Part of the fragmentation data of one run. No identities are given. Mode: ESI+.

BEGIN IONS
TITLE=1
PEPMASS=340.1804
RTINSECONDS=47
110.071 100
244.130 72
323.146 49
155.093 43
266.125 43
227.103 30
147.075 28
86.096 23
288.110 17
130.049 15
249.099 15
305.134 13
221.104 11
84.043 11
176.084 10
260.115 9
248.117 8
138.068 7
111.076 6
93.044 6
299.174 6
156.097 6
END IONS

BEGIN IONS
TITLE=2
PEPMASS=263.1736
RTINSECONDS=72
245.091 100
86.096 60
157.134 38
203.082 33
244.165 30
175.085 20
91.053 17
110.071 9
129.101 9
130.060 9
246.093 8
245.170 8
120.080 7
171.114 7
98.062 6
156.075 6
147.110 6
147.092 6
232.123 5
92.055 4
146.056 4
126.055 4
END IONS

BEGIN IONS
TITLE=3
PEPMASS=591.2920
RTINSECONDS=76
591.293 100
223.155 29
332.140 27
110.071 27
244.129 23
235.094 23
147.077 18
178.136 17
474.238 17
361.199 17
86.097 16
224.152 14
138.130 13
240.134 13
333.142 13
588.305 13
217.085 13
239.144 13
217.120 13
84.079 11
301.183 11
245.132 10
END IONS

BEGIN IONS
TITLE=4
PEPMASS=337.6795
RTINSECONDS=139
244.129 100
143.118 76
233.129 21
147.076 20
130.050 19
171.113 17
261.123 15
136.076 13
227.103 12
245.132 10
84.044 8
268.167 5
144.120 5
234.133 3
262.128 2
115.087 2
END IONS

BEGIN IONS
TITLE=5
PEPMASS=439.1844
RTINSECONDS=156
211.092 100
439.185 85
183.105 57
324.149 53
86.075 45
326.128 45
229.099 39
116.042 25
213.108 10
212.096 10
155.043 9
98.036 8
325.153 8
342.155 8
127.057 7
327.129 7
184.108 6
110.044 5
126.024 5
120.051 4
296.162 4
185.119 4
END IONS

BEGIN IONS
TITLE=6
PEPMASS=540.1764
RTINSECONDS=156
215.087 100
200.091 68
86.075 22
228.079 17
183.104 16
155.080 14
216.089 13
211.093 9
183.069 9
308.122 8
316.109 8
141.068 8
409.144 7
294.111 7
201.093 7
537.172 7
126.024 6
195.065 6
418.140 5
391.140 5
312.114 4
325.109 4
END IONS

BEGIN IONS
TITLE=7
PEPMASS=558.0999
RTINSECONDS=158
360.044 100
263.031 30
361.047 21
264.034 5
171.079 4
199.063 3
126.004 2
98.019 2
296.076 2
362.047 2
END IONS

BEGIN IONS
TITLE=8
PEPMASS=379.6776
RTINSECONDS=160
118.076 100
217.116 96
245.109 79
344.153 78
143.106 71
102.047 64
120.072 57
171.098 53
227.085 52
86.090 45
268.143 43
199.092 38
84.038 35
229.100 30
326.144 25
110.062 24
244.108 23
116.060 21
183.100 21
213.145 15
119.079 13
246.111 13
END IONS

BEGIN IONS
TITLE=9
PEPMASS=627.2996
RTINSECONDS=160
627.299 100
383.198 85
229.137 68
155.069 35
286.154 26
127.076 24
217.115 23
384.202 16
120.071 13
245.108 11
230.096 10
183.134 9
230.139 8
530.252 6
244.109 6
399.169 6
337.197 4
252.114 4
360.165 4
365.189 3
218.118 3
86.089 3
END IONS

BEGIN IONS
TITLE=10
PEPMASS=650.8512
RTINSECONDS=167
230.114 100
173.128 33
201.123 25
300.193 21
155.082 16
183.149 13
244.130 13
136.076 12
231.117 12
609.338 11
213.089 11
337.223 11
594.322 11
245.128 10
86.096 8
365.218 8
229.155 8
217.133 7
120.080 7
252.136 7
463.256 6
240.172 5
END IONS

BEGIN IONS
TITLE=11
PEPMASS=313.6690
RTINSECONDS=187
273.135 100
178.061 90
206.056 55
160.052 48
116.069 41
188.047 29
301.130 29
86.096 23
185.072 12
302.129 11
255.123 10
161.051 9
231.088 9
189.056 8
312.133 7
179.062 7
140.050 7
167.061 6
153.130 6
120.084 6
274.134 5
186.100 5
END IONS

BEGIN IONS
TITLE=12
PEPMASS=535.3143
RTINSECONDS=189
293.187 100
180.102 91
265.192 62
194.119 39
321.182 38
182.118 31
418.237 19
116.071 17
237.191 17
181.107 17
535.318 16
196.168 16
294.193 15
152.107 15
86.095 13
246.166 8
229.154 6
138.053 5
322.182 5
184.111 5
115.085 5
249.126 5
END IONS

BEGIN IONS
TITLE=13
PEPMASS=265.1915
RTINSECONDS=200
247.185 100
123.094 28
120.079 27
166.132 27
97.065 16
181.926 15
135.090 14
179.068 14
204.162 14
207.091 14
84.047 14
167.109 13
221.091 13
121.073 12
166.089 12
80.065 11
136.068 10
189.127 10
208.998 9
192.116 8
154.837 7
197.137 6
END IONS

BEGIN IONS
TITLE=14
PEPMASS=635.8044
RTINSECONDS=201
635.807 100
586.271 18
357.191 17
229.156 13
116.071 11
533.305 11
223.179 10
368.137 9
181.109 9
86.098 8
181.030 8
227.107 8
180.100 8
511.226 8
280.186 8
314.187 8
376.184 8
585.232 7
171.105 7
380.687 7
283.074 7
120.087 7
END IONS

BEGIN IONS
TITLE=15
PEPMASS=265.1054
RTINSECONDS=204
265.104 100
218.042 15
99.081 14
133.053 14
166.094 14
135.081 12
84.076 12
240.056 12
171.039 11
210.123 10
136.111 9
163.087 9
237.101 9
198.110 8
252.011 8
130.060 7
END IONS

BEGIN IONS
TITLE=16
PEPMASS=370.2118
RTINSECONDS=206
273.136 100
301.130 76
229.154 70
178.061 24
160.052 21
274.138 17
183.150 15
188.044 15
206.059 15
211.144 14
230.156 9
302.144 8
87.099 7
269.159 7
294.112 6
217.074 6
244.163 5
307.033 5
329.074 5
86.093 5
368.166 5
193.985 5
END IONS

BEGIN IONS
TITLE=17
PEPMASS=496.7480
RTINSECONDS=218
485.239 100
485.737 56
476.235 27
170.997 21
249.028 16
412.209 14
110.977 12
305.016 12
121.100 12
486.251 11
203.026 10
151.118 8
240.142 8
476.730 8
182.995 7
136.075 7
206.081 7
323.031 7
346.223 7
172.125 7
231.086 7
412.709 7
END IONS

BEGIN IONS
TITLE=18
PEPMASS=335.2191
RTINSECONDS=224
335.217 100
136.078 12
314.109 10
139.999 10
261.091 10
84.076 9
290.150 9
200.108 9
113.061 9
272.962 8
147.071 8
177.006 8
271.097 8
331.682 7
154.062 7
185.165 7
295.089 7
218.111 7
85.098 6
289.098 6
103.055 6
105.036 6
END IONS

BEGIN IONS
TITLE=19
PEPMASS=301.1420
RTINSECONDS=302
301.138 100
185.070 14
239.024 14
245.078 14
173.078 12
218.793 12
81.068 11
260.128 11
282.284 10
111.060 9
214.962 9
281.239 9
98.977 9
169.101 9
189.951 9
195.960 9
287.997 9
299.179 9
219.991 8
256.086 8
103.083 8
243.167 7
END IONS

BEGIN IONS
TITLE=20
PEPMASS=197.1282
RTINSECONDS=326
197.131 100
98.059 22
169.127 11
154.070 9
125.961 8
160.991 7
180.104 7
152.105 7
123.095 7
127.007 6
133.979 6
182.141 6
130.070 6
149.957 6
115.957 5
74.928 4
154.091 4
END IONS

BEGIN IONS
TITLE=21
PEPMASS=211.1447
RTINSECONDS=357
211.147 100
98.056 14
138.125 13
86.093 8
115.008 8
154.072 6
END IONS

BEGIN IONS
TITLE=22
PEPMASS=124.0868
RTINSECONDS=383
124.086 100
103.038 5
END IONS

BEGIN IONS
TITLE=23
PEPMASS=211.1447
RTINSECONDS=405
211.147 100
86.095 18
98.059 10
109.104 9
165.142 8
123.118 8
155.972 7
166.952 7
194.119 7
95.093 7
138.125 6
184.155 6
154.077 6
114.083 5
87.095 5
183.148 5
END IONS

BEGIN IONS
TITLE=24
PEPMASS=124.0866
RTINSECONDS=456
124.086 100
116.971 5
END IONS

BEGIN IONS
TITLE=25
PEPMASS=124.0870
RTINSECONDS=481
124.086 100
115.967 2
END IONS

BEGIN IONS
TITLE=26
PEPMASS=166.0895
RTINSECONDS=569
120.080 100
124.087 24
109.079 7
103.054 6
85.029 5
121.086 5
131.049 5
148.094 5
125.074 5
107.059 4
139.053 4
150.066 4
83.049 4
123.090 4
84.049 3
126.073 3
107.041 3
139.116 3
94.066 3
149.079 3
END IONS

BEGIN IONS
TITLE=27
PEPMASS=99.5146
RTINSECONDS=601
97.011 100
88.007 80
98.007 28
79.000 21
87.006 21
89.004 17
78.000 8
74.938 7
84.000 7
96.013 7
80.000 6
92.892 4
90.003 4
96.958 3
90.953 2
93.999 2
97.112 2
END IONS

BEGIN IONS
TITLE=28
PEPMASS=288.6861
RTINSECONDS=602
110.074 100
251.158 30
223.161 23
178.141 23
116.073 20
266.877 19
284.887 18
171.867 18
86.099 17
246.858 12
190.883 12
138.075 12
222.866 11
252.153 11
161.115 10
109.060 10
197.894 10
218.880 10
183.153 10
176.878 9
181.869 9
240.880 8
END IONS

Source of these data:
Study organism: Homo sapiens
Mass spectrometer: maXis
Strain: Acidaminococcus sp. D21
Setting: anaerobic
Material: culture supernatant
Medium: tryptic soy broth
Method: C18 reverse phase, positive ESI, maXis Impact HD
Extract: SPE, 100% methanol elution
Project: HMP cultures full set
